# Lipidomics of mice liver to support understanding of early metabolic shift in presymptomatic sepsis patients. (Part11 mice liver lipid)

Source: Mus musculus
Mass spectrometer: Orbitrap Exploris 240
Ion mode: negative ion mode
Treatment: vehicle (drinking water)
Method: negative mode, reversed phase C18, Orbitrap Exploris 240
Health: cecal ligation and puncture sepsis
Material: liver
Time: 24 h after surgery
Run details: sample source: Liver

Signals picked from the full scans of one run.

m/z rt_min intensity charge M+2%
249.978 0.44 7.1e5 1 -
235.926 0.44 5.6e5 - -
239.949 0.44 5.1e5 - -
219.845 0.54 6.7e5 - -
221.842 0.54 5.3e5 - -
207.837 0.54 5.0e5 - -
298.943 0.58 5.5e6 1 4
253.051 0.62 6.7e5 1 -
269.046 0.63 8.3e5 1 -
311.002 0.63 8.1e5 1 8
357.008 0.64 1.1e6 1 9
281.010 0.65 2.2e6 1 7
385.021 0.70 9.9e5 1 12
300.963 0.71 7.7e5 - -
302.961 0.71 5.8e5 - -
239.060 0.74 4.4e6 - -
202.079 0.74 2.2e6 1 -
405.011 0.74 1.4e6 1 13
224.027 0.74 1.2e6 1 -
399.035 0.74 1.0e6 1 -
327.034 0.74 8.1e5 1 54
288.936 0.74 7.2e5 1 -
321.982 0.74 6.8e5 1 -
203.087 0.74 5.4e5 - -
371.040 0.74 5.4e5 1 -
423.935 0.74 5.1e5 1 60
355.028 0.75 4.9e7 1 10
223.028 0.75 8.9e6 - -
373.953 0.75 5.4e6 1 50
532.038 0.75 5.3e6 1 29
383.982 0.75 4.3e6 1 11
503.084 0.75 2.5e6 1 29
225.025 0.75 8.2e5 - -
363.924 0.76 1.7e6 1 74
401.034 0.82 3.3e6 1 10
317.101 0.84 7.9e5 1 -
429.047 0.87 1.2e7 1 15
447.972 0.87 2.4e6 1 46
458.001 0.87 1.3e6 1 16
437.943 0.87 8.6e5 1 78
415.032 0.92 3.3e6 1 15
433.956 0.92 5.9e5 1 52
209.013 0.92 5.4e5 - -
612.330 0.98 1.1e7 1 8
680.318 0.98 6.8e5 1 8
742.288 0.99 7.1e5 1 -
524.278 1.03 8.0e6 1 6
588.331 1.04 3.3e6 1 8
505.045 1.05 1.2e6 1 19
532.019 1.06 2.6e6 1 21
632.318 1.06 5.1e5 1 -
503.066 1.07 1.6e7 1 20
564.330 1.07 9.7e6 1 6
521.991 1.07 2.9e6 1 48
489.014 1.07 1.2e6 1 21
511.962 1.07 8.0e5 1 77
553.049 1.07 6.5e5 1 24
694.288 1.07 5.3e5 1 -
500.278 1.08 3.1e6 1 7
476.278 1.11 1.2e6 1 -
446.385 1.20 5.5e5 1 -
489.050 1.25 7.8e5 1 20
540.330 1.33 2.1e7 1 5
206.973 1.33 6.0e6 1 2
256.955 1.33 2.0e6 - -
210.950 1.33 1.9e6 - -
503.066 1.33 1.7e6 1 22
670.288 1.33 1.1e6 1 -
608.318 1.33 1.1e6 1 -
493.242 1.33 9.1e5 1 6
417.135 1.33 7.7e5 1 -
299.002 1.33 6.7e5 - -
341.049 1.33 5.8e5 - -
533.059 1.33 5.7e5 1 22
480.309 1.33 5.1e5 1 -
221.025 1.34 7.9e5 1 -
563.033 1.38 8.5e5 1 29
452.278 1.40 6.2e6 1 5
573.390 1.40 1.3e6 1 -
582.236 1.40 5.1e5 1 -
577.085 1.41 3.2e7 1 30
596.009 1.41 4.2e6 1 60
566.346 1.41 2.8e6 1 6
606.038 1.41 2.5e6 1 26
223.028 1.41 2.0e6 - -
239.060 1.41 1.8e6 - -
202.079 1.41 1.7e6 1 -
627.067 1.41 9.6e5 1 37
976.150 1.41 9.2e5 1 84
993.202 1.41 8.4e5 1 78
645.992 1.41 6.6e5 1 58
621.092 1.41 5.5e5 1 38
1012.127 1.41 5.2e5 1 72
585.981 1.42 2.3e6 1 80
589.976 1.42 5.9e5 1 -
599.320 1.44 6.0e5 1 -
478.294 1.48 2.2e6 1 4
473.074 1.79 8.8e5 1 18
568.362 1.90 1.1e7 1 6
636.349 1.90 7.7e5 1 8
698.320 1.90 6.4e5 1 9
651.103 1.99 3.2e7 1 36
670.028 1.99 3.3e6 1 68
202.079 1.99 3.1e6 1 -
659.999 1.99 2.5e6 1 87
1141.239 1.99 1.6e6 1 89
663.994 1.99 8.9e5 1 23
203.087 1.99 7.7e5 - -
695.109 1.99 6.4e5 1 35
1161.166 1.99 6.2e5 1 85
623.109 1.99 5.2e5 - -
480.309 2.00 1.1e7 1 4
239.060 2.00 5.4e6 - -
223.028 2.00 3.5e6 - -
313.078 2.00 2.6e6 1 14
680.057 2.00 1.6e6 1 39
701.086 2.00 1.3e6 1 43
581.140 2.00 1.2e6 1 33
571.111 2.00 1.2e6 1 64
1124.188 2.00 8.8e5 1 98
610.267 2.00 7.8e5 1 -
240.058 2.00 7.6e5 - -
548.297 2.00 7.0e5 1 -
241.056 2.00 5.9e5 - -
625.104 2.00 5.5e5 1 23
720.011 2.00 5.3e5 1 67
933.337 2.01 5.8e5 1 60
327.233 2.02 2.0e6 1 -
490.111 2.12 5.9e5 1 -
454.134 2.13 1.6e6 - -
456.131 2.13 1.0e6 1 17
445.238 2.15 5.6e6 1 4
667.533 2.15 5.3e6 1 10
666.536 2.15 1.3e6 - -
417.244 2.15 1.1e6 1 5
495.221 2.15 5.8e5 1 9
421.226 2.15 5.3e5 1 -
304.914 2.16 1.4e6 - -
567.088 2.20 1.1e6 1 34
303.233 2.21 1.4e6 1 -
577.085 2.33 1.7e7 1 29
585.981 2.33 3.0e6 1 89
549.090 2.33 9.2e5 1 50
589.975 2.33 8.4e5 1 21
497.093 2.34 4.0e6 1 53
596.009 2.34 3.0e6 1 61
202.079 2.34 2.6e6 1 -
203.087 2.34 6.0e5 - -
524.111 2.34 5.9e5 1 29
627.067 2.34 5.4e5 1 36
461.116 2.35 2.2e7 1 26
507.121 2.35 1.2e7 1 25
575.109 2.35 2.0e6 1 -
606.038 2.35 1.2e6 1 29
811.319 2.35 1.1e6 1 37
465.110 2.36 5.1e5 1 -
623.090 2.40 9.7e5 1 25
651.104 2.41 6.2e5 1 31
202.079 2.89 2.8e6 1 -
645.130 2.90 2.0e6 1 71
297.047 2.90 8.7e5 1 15
775.104 2.90 7.9e5 1 53
203.087 2.90 7.5e5 - -
387.097 2.90 6.8e5 - -
1308.201 2.90 5.5e5 - -
725.122 2.91 2.6e7 1 44
313.078 2.91 8.5e6 1 12
655.159 2.91 3.9e6 1 43
744.047 2.91 3.6e6 1 81
734.018 2.91 3.4e6 1 97
754.076 2.91 2.0e6 1 36
239.060 2.91 1.5e6 - -
738.014 2.91 1.4e6 1 25
1290.279 2.91 1.4e6 1 68
1289.278 2.91 1.0e6 - -
1273.227 2.91 8.5e5 1 64
1309.203 2.91 7.6e5 1 96
223.028 2.91 6.7e5 - -
1272.225 2.91 6.2e5 - -
757.025 2.91 5.3e5 1 88
482.166 2.99 7.0e5 1 58
473.270 2.99 5.1e5 1 5
518.142 3.10 6.1e5 1 100
445.275 3.12 6.2e5 1 8
723.595 3.13 5.1e6 1 12
473.270 3.13 3.5e6 1 5
722.598 3.13 1.1e6 - -
311.169 3.13 7.5e5 1 4
421.226 3.13 7.2e5 1 -
325.184 3.13 7.2e5 1 -
393.277 3.13 6.2e5 1 33
457.226 3.13 6.1e5 1 -
581.140 3.15 5.2e5 1 38
482.166 3.18 1.6e6 1 59
518.142 3.18 7.8e5 1 91
641.107 3.18 5.6e5 1 40
493.242 3.19 6.8e5 1 -
725.123 3.22 5.9e5 1 -
665.137 3.22 5.7e5 1 29
521.083 3.23 5.1e5 1 38
651.103 3.25 8.8e6 1 39
445.084 3.25 6.3e6 1 24
670.028 3.25 2.1e6 1 56
571.111 3.25 1.1e6 1 63
659.999 3.25 8.7e5 1 95
202.079 3.25 8.2e5 1 -
535.135 3.25 6.3e5 1 32
680.057 3.25 6.0e5 1 40
727.100 3.44 1.1e6 1 46
725.123 3.44 9.3e5 1 -
521.083 3.44 7.0e5 1 33
831.044 3.71 5.5e5 1 80
865.502 3.72 4.7e6 1 15
203.087 3.72 8.0e5 - -
813.032 3.72 6.8e5 1 28
799.141 3.73 2.2e7 1 53
729.177 3.73 1.6e7 1 51
313.078 3.73 7.7e6 1 15
239.060 3.73 5.2e6 - -
719.149 3.73 4.3e6 1 80
387.097 3.73 3.5e6 1 21
202.079 3.73 3.3e6 1 -
818.065 3.73 2.7e6 1 83
223.028 3.73 2.0e6 - -
1438.317 3.73 1.3e6 1 91
828.096 3.73 1.2e6 1 59
849.123 3.73 7.8e5 1 57
1421.265 3.73 7.7e5 1 78
755.174 3.73 6.9e5 1 46
297.047 3.73 6.9e5 - -
746.167 3.73 6.1e5 1 46
1420.262 3.73 5.5e5 - -
1456.239 3.73 5.4e5 1 -
810.035 3.74 3.1e6 1 46
808.037 3.74 2.6e6 1 -
519.103 3.74 1.1e6 1 34
1437.314 3.74 8.9e5 - -
241.056 3.74 6.0e5 - -
240.059 3.74 5.8e5 - -
725.121 3.77 1.1e6 1 49
595.101 4.02 1.1e6 1 38
817.502 4.04 1.6e6 1 15
799.141 4.09 8.2e5 1 54
739.156 4.14 1.0e6 1 38
905.113 4.37 5.0e5 1 62
743.139 4.38 1.4e6 1 59
755.096 4.42 3.3e6 1 42
765.990 4.42 9.9e5 1 38
763.992 4.42 8.7e5 1 -
727.101 4.42 6.8e5 1 49
564.344 4.48 5.5e5 1 -
202.079 4.73 3.0e6 1 -
240.059 4.73 1.4e6 1 -
920.029 4.73 5.0e5 - -
803.196 4.74 1.7e7 1 58
239.060 4.74 1.1e7 - -
223.028 4.74 5.6e6 - -
793.167 4.74 3.5e6 1 96
884.053 4.74 2.9e6 1 53
882.055 4.74 2.6e6 1 -
313.078 4.74 2.3e6 1 18
892.084 4.74 2.1e6 1 87
387.097 4.74 1.5e6 1 16
241.056 4.74 1.3e6 - -
902.115 4.74 9.6e5 1 57
203.087 4.74 8.2e5 - -
829.193 4.74 5.7e5 - -
224.027 4.74 5.6e5 - -
873.159 4.75 1.6e7 1 60
820.186 4.75 1.1e6 1 45
830.192 4.75 5.8e5 1 30
923.141 4.75 5.7e5 1 67
819.517 4.83 1.0e6 1 14
789.144 4.91 2.1e6 1 61
671.099 4.91 1.5e6 1 48
743.139 4.91 1.2e6 - -
905.113 4.91 1.2e6 1 61
744.139 4.91 9.8e5 1 38
848.544 5.06 8.0e5 1 17
695.130 5.13 2.0e6 1 38
881.518 5.15 5.5e5 1 17
769.502 5.17 7.1e5 1 -
824.544 5.25 2.3e6 1 15
859.104 5.27 2.8e6 1 62
779.115 5.27 2.1e6 1 72
202.079 5.27 1.4e6 1 -
743.139 5.28 8.1e6 1 57
857.131 5.28 2.0e6 1 -
806.134 5.28 1.6e6 1 61
878.032 5.28 1.1e6 1 87
870.002 5.28 5.6e5 1 48
771.517 5.31 5.4e5 1 16
806.497 5.32 3.0e6 1 13
848.544 5.32 1.4e6 1 15
898.559 5.35 1.1e6 1 23
813.174 5.40 1.5e6 1 49
857.518 5.50 6.0e6 1 15
925.505 5.51 6.2e5 1 13
743.139 5.52 1.6e6 1 58
859.105 5.53 1.1e6 1 67
736.492 5.60 6.1e5 1 13
874.560 5.65 9.2e6 1 16
942.547 5.65 9.9e5 1 21
893.155 5.65 8.3e5 1 73
1004.518 5.66 5.2e5 1 25
883.533 5.67 3.0e6 1 16
782.497 5.68 1.6e6 1 14
833.518 5.70 1.9e6 1 16
760.492 5.70 1.4e6 1 13
824.544 5.70 8.8e5 1 16
774.529 5.73 1.0e6 1 13
848.544 5.76 9.3e5 1 -
893.155 5.82 6.4e5 1 76
859.534 5.88 8.3e5 1 17
836.544 5.90 6.7e5 1 17
779.116 5.94 7.2e5 1 91
789.144 5.95 1.5e6 1 58
857.131 5.95 1.4e6 1 -
859.105 5.95 1.4e6 1 69
743.139 5.96 1.6e6 1 54
493.242 6.01 1.1e6 - -
206.973 6.03 5.7e6 1 2
210.950 6.03 1.6e6 - -
256.955 6.03 1.6e6 - -
221.025 6.03 1.0e6 1 -
786.507 6.04 4.6e6 1 14
299.002 6.04 8.1e5 - -
346.018 6.04 5.1e5 1 -
850.560 6.05 7.9e6 1 16
918.547 6.05 7.9e5 1 18
824.544 6.06 7.2e6 1 14
612.133 6.06 6.4e5 - -
729.178 6.07 1.1e7 1 52
800.544 6.07 6.1e6 1 12
521.082 6.07 1.4e6 1 35
797.165 6.07 1.2e6 1 51
611.133 6.07 9.5e5 - -
883.535 6.07 6.5e5 - -
892.531 6.07 6.4e5 1 20
845.146 6.07 5.5e5 1 69
868.531 6.08 5.8e5 1 15
966.103 6.09 2.8e6 1 90
202.079 6.09 1.8e6 1 -
976.133 6.09 1.7e6 1 72
877.215 6.12 1.8e7 1 71
947.178 6.12 1.8e7 1 71
239.060 6.12 1.1e7 - -
223.028 6.12 4.8e6 - -
313.078 6.12 4.5e6 1 14
867.186 6.12 3.2e6 1 108
240.058 6.12 1.4e6 1 -
241.056 6.12 1.0e6 - -
736.492 6.12 9.2e5 1 16
997.161 6.12 8.2e5 1 71
224.027 6.12 6.4e5 - -
945.203 6.12 6.1e5 1 -
297.047 6.12 6.1e5 - -
903.211 6.12 5.8e5 1 73
894.205 6.13 1.3e6 1 61
745.502 6.13 7.4e5 1 -
760.492 6.17 1.3e6 1 -
956.074 6.18 1.9e6 1 107
799.142 6.26 2.2e6 1 71
819.067 6.26 1.1e6 - -
821.064 6.26 7.1e5 1 -
797.165 6.28 5.4e6 1 -
746.168 6.28 1.4e6 1 52
729.178 6.29 2.5e7 1 50
593.122 6.29 1.0e7 1 41
683.172 6.29 4.3e6 1 48
719.149 6.29 3.9e6 1 84
894.547 6.29 1.9e6 1 18
521.082 6.29 8.2e5 1 26
871.534 6.29 6.4e5 1 14
816.530 6.29 6.3e5 1 -
611.133 6.29 6.2e5 1 37
826.560 6.30 1.9e7 1 16
956.517 6.30 1.1e6 1 17
818.066 6.31 1.4e6 - -
828.095 6.31 1.3e6 1 55
820.064 6.31 1.1e6 - -
249.978 6.31 6.2e5 - -
817.157 6.32 8.5e5 1 64
748.492 6.32 7.9e5 1 11
1024.504 6.32 7.0e5 - -
962.534 6.32 5.4e5 - -
299.002 6.36 6.8e5 - -
712.492 6.37 6.0e5 1 12
762.507 6.49 3.8e6 1 13
799.139 6.50 1.2e7 1 57
736.492 6.50 2.0e6 1 14
755.174 6.50 1.2e6 1 62
773.068 6.50 8.5e5 1 58
818.066 6.51 5.4e6 1 77
746.168 6.51 2.9e6 1 51
810.034 6.51 1.8e6 1 38
808.037 6.51 1.5e6 1 -
740.546 6.51 7.6e5 1 -
828.095 6.53 5.2e6 1 51
719.149 6.53 5.0e6 1 84
